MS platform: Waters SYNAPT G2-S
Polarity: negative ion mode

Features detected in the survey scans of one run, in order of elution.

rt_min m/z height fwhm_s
0.27 339.8921 7.2e2 4
0.35 144.9351 7.1e2 9
0.44 180.9906 7.1e2 4
0.45 180.9279 6.8e2 5
0.50 180.9128 8.5e2 3
0.51 320.8870 7.5e2 11
0.52 194.9055 1.5e3 8
0.53 242.9438 1.2e3 7
0.55 150.9153 1.0e3 8
0.57 289.8861 1.3e3 8
0.58 243.8802 1.0e3 8
0.60 239.9037 1.9e3 9
0.60 116.9284 1.2e3 11
0.60 190.9287 1.1e3 16
0.61 144.9232 6.7e2 5
0.63 226.9660 8.9e2 9
0.66 158.9791 4.6e4 6
0.66 174.9564 1.2e4 6
0.66 114.9888 8.0e3 6
0.66 304.9135 5.6e3 4
0.66 130.9661 2.2e3 6
0.66 206.9734 1.8e3 6
0.66 146.9610 8.8e2 5
0.69 145.9308 1.2e3 16
0.69 178.9782 8.7e2 8
0.74 112.9856 4.6e3 4
0.74 298.8817 3.9e3 4
0.74 264.9348 1.4e3 6
0.80 146.0461 2.9e4 5
0.80 132.0303 2.3e4 5
0.80 128.0356 7.0e3 5
0.83 129.0196 8.0e2 10
0.85 341.1103 1.2e5 5
0.85 179.0560 4.1e3 6
0.88 377.0874 6.4e4 9
0.88 439.0878 3.4e4 7
0.88 191.0567 2.8e4 7
0.88 267.0722 3.5e3 7
0.88 333.0601 2.3e3 9
0.91 259.0232 1.3e4 8
0.91 96.9695 5.3e3 8
0.91 209.0308 3.9e3 7
0.91 226.9969 3.2e3 7
0.91 173.0099 3.2e3 7
0.91 142.9986 2.9e3 6
0.91 191.0199 2.6e3 10
0.91 175.0251 2.6e3 10
0.91 378.9813 2.3e3 10
0.91 99.0088 1.3e3 7
0.91 85.0296 1.2e3 7
0.91 199.0014 8.6e2 6
0.91 228.9929 7.2e2 10
0.91 96.9600 7.0e2 21
0.95 197.8084 1.9e4 8
0.95 195.8116 1.7e4 7
0.95 199.8054 8.9e3 8
0.95 160.8424 7.7e3 8
0.95 162.8395 7.0e3 9
0.95 317.0554 5.4e3 7
0.95 176.9362 3.1e3 7
0.95 198.9183 3.0e3 8
0.95 201.8023 2.5e3 8
0.95 245.0441 2.5e3 7
0.95 164.8367 2.2e3 9
0.95 216.9288 2.1e3 8
0.95 221.8348 1.7e3 8
0.95 78.9592 1.5e3 13
0.95 336.8889 1.3e3 8
0.95 352.8647 1.2e3 9
0.95 318.8768 1.0e3 8
0.95 472.8188 9.8e2 7
0.95 334.8480 8.7e2 7
0.95 284.8419 8.0e2 6
0.95 158.9256 7.4e2 7
0.95 154.9284 7.1e2 8
0.95 289.0317 7.0e2 7
0.95 488.7917 6.9e2 5
0.95 193.8154 6.8e2 9
0.97 186.8654 1.7e3 11
0.97 266.8321 1.1e3 11
0.97 368.8235 8.2e2 5
0.97 188.8624 7.8e2 9
0.97 346.8426 7.5e2 8
0.97 222.8419 7.1e2 8
1.01 133.0144 1.4e4 6
1.01 289.0184 4.3e3 4
1.01 115.0039 3.4e3 6
1.01 252.9729 9.6e2 6
1.01 326.9649 7.8e2 4
1.03 222.9106 1.9e3 5
1.03 217.9922 1.9e3 6
1.03 224.9075 9.3e2 7
1.05 233.9571 1.6e3 6
1.05 178.8841 7.5e2 26
1.07 257.8942 8.2e2 9
1.07 198.9075 8.1e2 5
1.09 225.9269 3.2e3 11
1.09 346.0574 1.3e3 5
1.09 303.8872 1.0e3 5
1.09 187.8611 8.4e2 16
1.09 143.8652 7.8e2 13
1.09 216.8775 6.8e2 16
1.09 260.9087 6.6e2 9
1.10 605.1970 1.8e3 5
1.10 197.9110 6.9e2 15
1.12 146.9660 2.1e3 21
1.12 540.0553 2.1e3 5
1.14 448.0165 1.2e3 5
1.17 306.0778 3.3e4 5
1.17 328.0596 1.1e4 5
1.17 359.9966 4.5e3 5
1.17 272.0898 4.4e3 5
1.17 344.0330 1.9e3 5
1.17 407.0209 1.6e3 6
1.17 288.0670 1.6e3 5
1.17 143.0465 9.0e2 7
1.17 330.0555 8.4e2 6
1.17 358.9877 8.1e2 5
1.21 170.8843 6.8e2 14
1.22 214.8809 1.8e3 13
1.22 208.9368 1.2e3 10
1.22 61.9882 6.7e2 6
1.24 243.8999 2.5e3 7
1.24 195.9064 2.4e3 14
1.24 168.8875 2.0e3 9
1.24 245.8951 1.0e3 10
1.25 241.8997 1.6e3 8
1.25 141.8681 1.0e3 17
1.27 216.9296 7.7e2 4
1.30 191.9466 1.1e3 10
1.33 191.0203 2.9e3 12
1.37 111.0090 1.3e3 12
1.47 565.0486 7.8e2 7
1.52 117.0196 7.1e2 2
1.61 130.9663 8.0e2 26
1.61 200.9658 1.5e3 24
1.62 232.9028 1.3e3 19
1.62 320.8871 7.2e2 11
1.62 366.8622 6.8e2 17
1.71 172.9405 1.0e3 18
1.77 306.9297 6.8e2 5
1.85 180.9132 7.8e2 5
1.91 110.9697 6.7e2 5
1.94 160.9180 1.6e3 52
2.00 306.9258 9.0e2 22
2.10 254.8848 1.8e3 57
2.11 216.9306 9.6e2 10
2.17 148.9545 8.8e2 3
2.23 220.9392 6.7e2 4
2.28 238.9135 7.2e2 10
2.32 398.8007 6.9e2 7
2.35 188.9129 1.2e3 53
2.38 304.9132 7.5e2 3
2.43 216.9306 6.9e2 3
2.48 150.9153 1.0e3 41
2.48 320.8883 7.3e2 4
2.49 144.9228 1.0e3 9
2.51 146.9385 1.1e3 27
2.53 242.9439 7.0e2 7
2.53 240.9107 1.1e3 45
2.57 320.8866 9.1e2 5
2.58 145.9309 1.1e3 6
2.63 403.1250 3.8e3 3
2.66 190.9285 1.4e3 51
2.67 289.8891 8.4e2 4
2.71 102.9486 8.1e2 29
2.73 194.9055 1.6e3 87
2.73 249.1251 9.8e2 3
2.75 164.0715 8.8e2 2
2.76 146.9384 1.3e3 15
2.82 371.0616 1.3e3 12
2.82 146.9612 8.0e2 7
2.82 370.0544 6.7e2 5
2.84 240.9102 1.2e3 40
2.94 304.9137 9.4e2 26
2.96 433.1352 1.5e3 3
2.97 112.9854 1.2e3 122
3.04 249.1251 7.4e2 3
3.06 150.9156 8.7e2 28
3.12 320.8839 9.6e2 9
3.24 392.0338 2.2e3 13
3.24 527.0044 1.1e3 17
3.27 391.0290 7.5e3 11
3.27 209.0307 6.7e3 12
3.27 459.0162 3.1e3 12
3.27 393.0439 2.9e3 13
3.27 467.9640 1.7e3 14
3.27 85.0294 1.5e3 13
3.27 452.9999 1.5e3 15
3.27 468.9711 1.4e3 15
3.27 424.9807 9.0e2 14
3.27 406.9988 8.4e2 10
3.27 490.9527 7.8e2 13
3.27 177.0196 7.8e2 8
3.27 213.0033 7.4e2 12
3.27 129.0197 7.0e2 13
3.27 489.9459 6.7e2 14
3.29 369.0471 1.8e4 11
3.29 191.0198 1.4e4 12
3.29 371.0625 5.8e3 14
